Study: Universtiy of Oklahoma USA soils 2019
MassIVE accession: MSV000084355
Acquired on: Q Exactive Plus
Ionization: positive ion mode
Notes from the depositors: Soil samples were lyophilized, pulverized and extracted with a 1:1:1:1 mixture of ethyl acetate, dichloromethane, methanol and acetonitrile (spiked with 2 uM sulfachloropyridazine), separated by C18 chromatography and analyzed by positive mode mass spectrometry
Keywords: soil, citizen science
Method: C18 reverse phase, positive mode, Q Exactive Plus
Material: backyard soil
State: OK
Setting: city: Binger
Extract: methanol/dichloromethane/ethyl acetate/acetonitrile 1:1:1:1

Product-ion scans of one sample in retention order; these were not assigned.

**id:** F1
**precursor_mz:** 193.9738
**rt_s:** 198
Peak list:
#1 56.9655  46
#2 58.0658  276
#3 72.0814  49
#4 107.0494  176
#5 135.0440  999
//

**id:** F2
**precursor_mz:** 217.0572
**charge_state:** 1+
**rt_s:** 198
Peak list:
#1 56.9655  60
#2 72.0813  942
#3 84.9601  999
#4 102.9704  144
#5 130.9335  55
#6 161.9574  59
#7 173.0807  59
#8 186.9229  55
#9 193.9470  240
#10 204.9331  393
//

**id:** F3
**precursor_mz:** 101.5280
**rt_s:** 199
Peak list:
#1 56.9655  999
#2 70.0131  167
#3 79.0183  544
#4 88.0235  176
//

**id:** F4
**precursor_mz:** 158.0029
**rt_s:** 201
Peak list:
#1 56.9656  47
#2 78.9976  248
#3 97.0079  667
#4 106.9922  566
#5 125.0026  999
#6 130.0079  69
#7 148.0184  74
//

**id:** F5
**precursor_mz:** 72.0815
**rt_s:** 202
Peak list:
#1 55.0550  567
#2 57.0580  185
#3 72.0813  999
//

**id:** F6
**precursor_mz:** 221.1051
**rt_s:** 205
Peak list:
#1 90.9770  344
#2 156.9742  109
#3 174.9848  999
#4 179.9898  79
#5 198.0009  431
//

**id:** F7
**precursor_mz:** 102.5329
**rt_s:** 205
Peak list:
#1 56.9655  999
#2 70.0132  118
#3 79.0184  447
#4 88.0235  196
//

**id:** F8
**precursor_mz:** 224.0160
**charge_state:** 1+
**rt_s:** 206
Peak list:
#1 72.0814  558
#2 73.0846  108
#3 159.9698  61
#4 175.9835  57
#5 176.9805  968
#6 177.9800  999
#7 182.9857  63
#8 194.9910  111
#9 195.9907  127
#10 199.9962  335
#11 200.9966  830
#12 212.1303  61
//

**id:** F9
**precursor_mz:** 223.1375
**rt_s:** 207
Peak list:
#1 72.0813  713
#2 158.9697  66
#3 176.9804  999
#4 181.9857  80
#5 194.9911  130
#6 199.9964  694
#7 211.1277  47
#8 212.0954  71
//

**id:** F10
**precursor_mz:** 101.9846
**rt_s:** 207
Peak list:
#1 56.9655  999
#2 70.0132  117
#3 79.0184  503
#4 88.0236  262
//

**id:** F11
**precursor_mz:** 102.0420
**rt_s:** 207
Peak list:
#1 56.9655  999
#2 70.0132  124
#3 79.0184  534
#4 88.0235  228
//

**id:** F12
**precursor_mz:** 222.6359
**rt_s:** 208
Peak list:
#1 72.0813  999
#2 158.9697  54
#3 176.9805  821
#4 181.9857  56
#5 189.0798  46
#6 193.1221  53
#7 194.9911  108
#8 199.9965  564
#9 211.1279  81
#10 212.0955  110
//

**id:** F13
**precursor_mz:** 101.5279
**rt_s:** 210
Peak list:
#1 56.9655  999
#2 70.0131  169
#3 79.0184  531
#4 88.0235  159
//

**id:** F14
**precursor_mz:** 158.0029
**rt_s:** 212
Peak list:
#1 56.9655  54
#2 78.9975  231
#3 97.0079  678
#4 106.9922  559
#5 120.0235  51
#6 125.0025  999
#7 130.0078  71
#8 148.0183  85
//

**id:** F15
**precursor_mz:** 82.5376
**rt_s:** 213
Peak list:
#1 55.0550  999
#2 56.9655  398
#3 71.0297  496
//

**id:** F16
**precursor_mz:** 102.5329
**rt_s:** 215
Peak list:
#1 56.9655  999
#2 70.0131  130
#3 79.0184  419
#4 88.0235  185
//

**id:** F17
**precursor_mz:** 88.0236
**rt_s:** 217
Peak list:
#1 60.0452  96
#2 70.0658  999
#3 71.0135  339
#4 71.0497  88
//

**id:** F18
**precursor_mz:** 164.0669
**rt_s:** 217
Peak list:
#1 56.9656  91
#2 82.0143  130
#3 100.0247  999
#4 118.0353  250
#5 123.0403  142
#6 129.0386  77
#7 140.0294  73
#8 140.9822  126
#9 141.0249  437
#10 141.0497  49
//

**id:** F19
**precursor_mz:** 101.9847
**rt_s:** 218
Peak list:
#1 56.9655  999
#2 70.0131  135
#3 79.0184  565
#4 88.0236  218
//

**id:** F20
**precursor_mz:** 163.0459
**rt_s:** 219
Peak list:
#1 80.9455  221
#2 84.9601  85
#3 98.9560  70
#4 116.9663  345
#5 122.0192  75
#6 138.0343  72
#7 139.9821  610
#8 140.0297  999
#9 163.0457  522
//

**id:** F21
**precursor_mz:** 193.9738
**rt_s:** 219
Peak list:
#1 58.0658  259
#2 107.0493  181
#3 135.0440  999
//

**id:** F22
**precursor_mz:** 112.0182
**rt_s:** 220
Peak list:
#1 56.9655  654
#2 61.0404  255
#3 68.0081  362
#4 70.0657  55
#5 70.9425  80
#6 77.0133  999
#7 86.0184  373
#8 89.0024  919
#9 89.0532  47
#10 98.0076  585
#11 100.0293  95
//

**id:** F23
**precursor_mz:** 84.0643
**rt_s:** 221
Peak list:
#1 56.0502  999
#2 57.0706  116
#3 67.0549  56
//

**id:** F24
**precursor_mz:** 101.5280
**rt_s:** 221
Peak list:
#1 56.9655  999
#2 70.0131  177
#3 79.0184  548
#4 88.0235  171
//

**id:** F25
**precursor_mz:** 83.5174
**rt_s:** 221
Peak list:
#1 55.0549  611
#2 56.0502  999
#3 59.1786  165
#4 67.2037  152
#5 76.7996  132
//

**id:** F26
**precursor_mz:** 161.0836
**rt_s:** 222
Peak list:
#1 56.9655  268
#2 60.9584  154
#3 70.9557  179
#4 72.0815  49
#5 78.9501  63
#6 84.9602  150
#7 97.9916  67
#8 102.9703  57
#9 105.0702  74
#10 113.9640  70
#11 114.9711  148
#12 137.9868  346
#13 138.0341  999
#14 161.0838  44
//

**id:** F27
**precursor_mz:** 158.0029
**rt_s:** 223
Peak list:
#1 56.9654  45
#2 78.9975  224
#3 97.0079  679
#4 106.9921  590
#5 120.0238  61
#6 125.0025  999
#7 130.0080  78
#8 148.0182  90
//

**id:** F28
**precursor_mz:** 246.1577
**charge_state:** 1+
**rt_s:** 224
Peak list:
#1 56.9656  52
#2 175.0009  253
#3 178.1209  82
#4 193.9455  194
#5 204.9280  90
#6 205.1310  999
//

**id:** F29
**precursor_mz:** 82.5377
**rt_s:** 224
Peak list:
#1 55.0550  711
#2 55.9044  143
#3 56.9656  876
#4 71.0296  999
//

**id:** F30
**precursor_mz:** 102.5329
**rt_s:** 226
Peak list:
#1 56.9655  999
#2 70.0132  88
#3 79.0184  368
#4 88.0235  180
//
